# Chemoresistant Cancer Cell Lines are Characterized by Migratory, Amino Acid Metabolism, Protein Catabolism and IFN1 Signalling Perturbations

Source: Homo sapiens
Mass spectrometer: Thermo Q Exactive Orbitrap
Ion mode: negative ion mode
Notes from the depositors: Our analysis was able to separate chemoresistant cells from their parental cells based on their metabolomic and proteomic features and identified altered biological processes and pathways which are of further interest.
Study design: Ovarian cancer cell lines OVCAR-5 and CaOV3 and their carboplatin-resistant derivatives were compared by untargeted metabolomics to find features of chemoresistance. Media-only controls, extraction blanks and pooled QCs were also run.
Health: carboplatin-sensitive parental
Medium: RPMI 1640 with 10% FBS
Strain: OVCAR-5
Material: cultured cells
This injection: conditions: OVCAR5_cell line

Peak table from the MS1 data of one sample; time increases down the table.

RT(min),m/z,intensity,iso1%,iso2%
11.32,225.064,3.0e5,-,-
11.32,169.098,2.4e5,-,-
11.33,288.936,5.4e5,-,-
11.33,289.086,2.8e5,-,-
11.35,96.935,2.1e6,-,-
11.35,187.097,4.0e5,-,-
11.35,238.095,2.6e5,-,-
11.36,98.934,1.2e6,-,-
11.36,597.386,5.7e5,-,-
11.36,205.812,4.3e5,-,-
11.36,215.109,3.6e5,-,-
11.36,194.834,3.3e5,-,-
11.36,205.816,3.1e5,-,-
11.36,196.832,2.8e5,-,-
11.38,392.663,2.5e5,-,-
11.38,160.849,2.4e5,-,-
11.39,216.795,2.1e6,-,-
11.39,145.029,1.4e6,-,-
11.39,366.140,3.3e5,-,-
11.41,245.950,4.0e5,-,-
11.41,251.780,2.3e5,-,-
11.42,218.793,5.8e5,-,-
11.42,319.699,2.6e5,-,-
11.44,246.944,9.0e5,-,-
11.44,355.028,5.3e5,-,-
11.44,301.732,2.9e5,-,-
11.46,353.030,1.2e6,-,-
11.46,145.085,3.9e5,-,-
11.47,212.800,2.5e6,-,-
11.47,303.730,5.4e5,-,-
11.47,321.696,5.2e5,-,-
11.47,145.939,4.5e5,-,-
11.47,336.655,3.0e5,-,-
11.49,145.025,8.1e5,-,-
11.49,283.078,3.3e5,-,-
11.49,314.694,3.0e5,-,-
11.50,137.954,3.5e5,-,-
11.52,357.681,5.4e5,-,-
11.53,369.864,5.8e5,-,-
11.53,167.057,4.3e5,-,-
11.53,516.330,3.0e5,-,-
11.55,141.920,2.3e6,-,-
11.55,313.090,3.0e5,-,-
11.56,263.778,9.8e5,-,-
11.56,143.919,9.3e5,-,-
11.56,386.697,5.6e5,-,-
11.56,241.816,3.9e5,-,-
11.58,367.866,6.0e5,-,-
11.58,213.790,5.7e5,-,-
11.58,124.991,5.1e5,-,-
11.58,239.818,5.0e5,-,-
11.58,168.049,3.8e5,-,-
11.58,509.745,2.7e5,-,-
11.59,288.799,1.6e6,-,-
11.59,230.853,1.6e6,-,-
11.59,248.819,1.3e6,-,-
11.59,252.815,7.3e5,-,-
11.59,145.021,6.8e5,-,-
11.59,384.699,6.2e5,-,-
11.59,145.095,5.5e5,-,-
11.59,323.694,4.1e5,-,-
11.59,530.455,4.0e5,-,-
11.59,240.809,3.6e5,-,-
11.59,478.624,3.1e5,-,-
11.59,515.740,2.6e5,-,-
11.59,382.702,2.6e5,-,-
11.61,359.679,5.3e5,-,-
11.61,221.789,3.8e5,-,-
11.62,243.899,6.2e5,-,-
11.62,144.172,5.8e5,-,-
11.62,145.936,5.6e5,-,-
11.62,528.456,3.4e5,-,-
11.64,232.851,1.3e6,-,-
11.64,319.785,7.8e5,-,-
11.64,511.744,7.2e5,-,-
11.64,242.078,4.4e5,-,-
11.64,221.811,3.8e5,-,-
11.64,185.105,2.9e5,-,-
11.65,150.920,5.7e5,-,-
11.65,341.747,5.7e5,-,-
11.65,277.941,4.5e5,-,-
11.65,152.919,3.4e5,-,-
11.65,245.950,3.2e5,-,-
11.65,361.676,2.3e5,-,-
11.67,123.989,1.3e6,-,-
11.67,273.076,6.1e5,-,-
11.67,355.683,2.5e5,-,-
11.68,248.893,1.9e6,-,-
11.68,250.817,1.8e6,-,-
11.68,163.882,1.7e6,-,-
11.68,224.871,1.3e6,-,-
11.68,275.943,1.0e6,-,-
11.68,321.784,8.3e5,-,-
11.68,250.891,7.9e5,-,-
11.68,226.869,6.9e5,-,-
11.68,337.752,6.5e5,-,-
11.68,159.893,3.7e5,-,-
11.68,426.808,3.7e5,-,-
11.68,336.951,3.6e5,-,-
11.68,296.780,3.3e5,-,-
11.68,400.860,3.2e5,-,-
11.70,146.965,2.6e6,-,-
11.70,208.046,9.6e5,-,-
11.70,339.749,8.1e5,-,-
11.70,154.087,5.2e5,-,-
11.70,332.955,4.9e5,-,-
11.70,250.922,4.5e5,-,-
11.70,323.782,4.3e5,-,-
11.70,199.134,3.7e5,-,-
11.71,121.050,2.2e6,-,-
11.71,222.874,1.6e6,-,-
11.71,288.156,7.2e5,-,-
11.71,234.850,4.3e5,-,-
11.71,214.021,4.0e5,-,-
11.73,145.097,1.2e6,-,-
11.73,144.174,7.7e5,-,-
11.73,145.086,3.3e5,-,-
11.73,478.624,2.8e5,-,-
11.74,741.497,5.4e5,-,-
11.74,249.781,2.6e5,-,-
11.76,297.903,5.7e5,-,-
11.77,422.812,2.6e6,-,-
11.77,230.028,1.2e6,-,-
11.77,145.079,6.6e5,-,-
11.77,248.924,5.4e5,-,-
11.77,516.330,3.9e5,-,-
11.77,386.697,3.5e5,-,-
11.79,420.814,1.5e6,-,-
11.79,332.884,4.2e5,-,-
11.79,219.174,3.0e5,-,-
11.80,146.082,9.5e5,-,-
11.80,207.051,8.4e5,-,-
11.80,334.883,5.2e5,-,-
11.80,224.801,3.3e5,-,-
11.80,323.694,3.2e5,-,-
11.82,515.327,1.8e6,-,-
11.82,424.810,1.7e6,-,-
11.82,256.236,5.4e5,-,-
11.82,296.780,3.5e5,-,-
11.83,180.033,1.3e6,-,-
11.83,145.004,1.2e6,-,-
11.83,384.699,3.7e5,-,-
11.85,359.005,5.0e5,-,-
11.86,243.062,1.8e6,-,-
11.86,167.032,1.5e6,-,-
11.86,295.905,8.5e5,-,-
11.86,176.071,5.1e5,-,-
11.88,335.877,1.9e6,-,-
11.88,127.040,1.5e6,-,-
11.88,144.170,1.4e6,-,-
11.88,243.952,9.8e5,-,-
11.88,148.058,6.7e5,-,-
11.88,513.742,6.1e5,-,-
11.88,291.108,5.9e5,-,-
11.88,199.134,5.4e5,-,-
11.89,145.938,1.4e6,-,-
11.89,528.456,7.1e5,-,-
11.92,145.025,1.9e6,-,-
11.92,208.970,1.2e6,-,-
11.92,313.090,1.2e6,-,-
11.94,344.842,2.0e6,-,-
11.94,532.451,6.5e5,-,-
11.96,340.847,1.9e6,-,-
11.96,145.096,1.4e6,-,-
11.96,102.064,9.0e5,-,-
11.96,145.079,8.7e5,-,-
11.96,218.793,7.1e5,-,-
11.96,530.454,6.4e5,-,-
11.97,356.138,7.1e5,-,-
11.97,346.840,5.0e5,-,-
11.99,526.458,5.0e5,-,-
11.99,123.906,4.8e5,-,-
11.99,221.811,4.3e5,-,-
12.00,598.389,4.7e5,-,-
12.02,145.006,8.0e5,-,-
12.03,330.662,2.6e6,-,-
12.03,332.659,2.4e6,-,-
12.03,203.868,3.3e5,-,-
12.03,312.696,2.9e5,-,-
12.05,597.385,1.2e6,-,-
12.05,384.699,3.6e5,-,-
12.05,296.780,3.3e5,-,-
12.05,430.558,3.0e5,-,-
12.05,207.024,2.9e5,-,-
12.06,229.033,4.7e5,-,-
12.08,91.040,2.8e5,-,-
12.11,334.657,1.5e6,-,-
12.11,175.061,4.3e5,-,-
12.12,145.076,7.9e5,-,-
12.14,122.085,1.9e6,-,-
12.14,238.756,1.5e6,-,-
12.14,328.664,9.1e5,-,-
12.14,167.057,4.2e5,-,-
12.14,323.694,4.1e5,-,-
12.14,295.072,3.1e5,-,-
12.14,103.999,3.0e5,-,-
12.14,224.801,2.4e5,-,-
12.15,213.970,8.9e5,-,-
12.15,215.967,5.3e5,-,-
12.15,205.852,4.4e5,-,-
